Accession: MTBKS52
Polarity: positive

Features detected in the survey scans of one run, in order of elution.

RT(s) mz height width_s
964 508.481 3.9e1 14
964 546.504 3.4e1 4
964 570.590 3.2e1 3
964 675.665 3.1e1 11
964 673.633 2.9e1 12
964 542.563 2.8e1 4
964 685.647 2.5e1 10
964 518.458 2.3e1 7
965 604.582 6.6e1 5
965 648.648 6.1e1 6
965 441.306 4.9e1 9
965 633.604 3.8e1 4
965 583.609 2.7e1 3
965 716.705 2.4e1 5
965 657.618 2.3e1 3
965 606.591 8.6e1 20
965 534.505 4.4e1 3
965 658.623 4.4e1 14
965 537.504 2.5e1 4
966 608.610 8.4e1 38
966 550.535 6.8e1 7
966 538.532 6.7e1 23
966 576.550 6.5e1 6
966 582.594 6.4e1 21
966 646.631 6.2e1 4
966 548.517 4.9e1 7
966 656.595 4.5e1 3
966 684.644 2.7e1 7
966 506.463 2.4e1 6
966 525.524 2.3e1 4
966 588.537 4.9e1 5
966 565.547 4.5e1 23
966 635.615 4.3e1 6
966 532.478 2.7e1 7
967 604.574 8.5e1 7
967 596.606 6.9e1 10
967 644.605 4.7e1 7
967 716.694 4.4e1 6
967 611.625 3.3e1 3
967 498.496 3.0e1 6
967 419.310 2.2e1 4
967 628.399 2.2e1 4
967 600.414 6.0e1 8
967 676.659 6.0e1 4
967 674.656 5.4e1 9
967 630.595 5.3e1 4
967 617.426 5.3e1 4
967 601.420 4.4e1 4
967 617.579 3.6e1 8
967 804.535 3.1e1 3
967 633.421 2.7e1 5
967 572.531 2.7e1 7
967 182.966 2.5e1 7
968 622.623 7.9e1 68
968 590.561 7.4e1 29
968 678.686 5.7e1 6
968 540.540 4.3e1 8
968 614.567 4.1e1 4
968 703.685 2.8e1 4
968 742.706 2.1e1 7
968 598.618 2.1e1 3
968 576.548 8.4e1 30
968 680.690 4.3e1 5
968 661.651 3.9e1 8
969 581.580 4.9e1 7
969 635.633 4.6e1 3
969 510.501 4.0e1 18
969 647.622 3.6e1 7
969 583.595 3.3e1 5
969 496.484 3.2e1 8
969 506.470 2.6e1 7
969 650.642 6.7e1 6
969 522.496 4.4e1 10
969 702.688 3.4e1 10
969 709.447 3.4e1 5
969 586.518 3.3e1 3
970 618.588 8.1e1 6
970 575.536 3.1e1 12
970 525.513 2.7e1 10
970 268.228 7.5e1 3
970 358.308 7.2e1 4
970 672.647 7.2e1 6
970 632.610 7.1e1 19
970 240.230 4.3e1 2
970 553.553 3.9e1 10
970 569.582 3.7e1 16
970 659.616 3.0e1 4
970 484.489 2.7e1 7
970 229.143 2.6e1 8
971 250.178 9.4e1 3
971 301.288 8.2e1 3
971 441.314 3.9e1 4
971 228.196 3.1e1 3
971 615.567 3.1e1 4
971 556.568 3.0e1 4
971 679.694 2.9e1 7
971 629.575 2.8e1 5
971 561.511 2.8e1 7
971 653.682 2.6e1 3
971 610.621 6.3e1 44
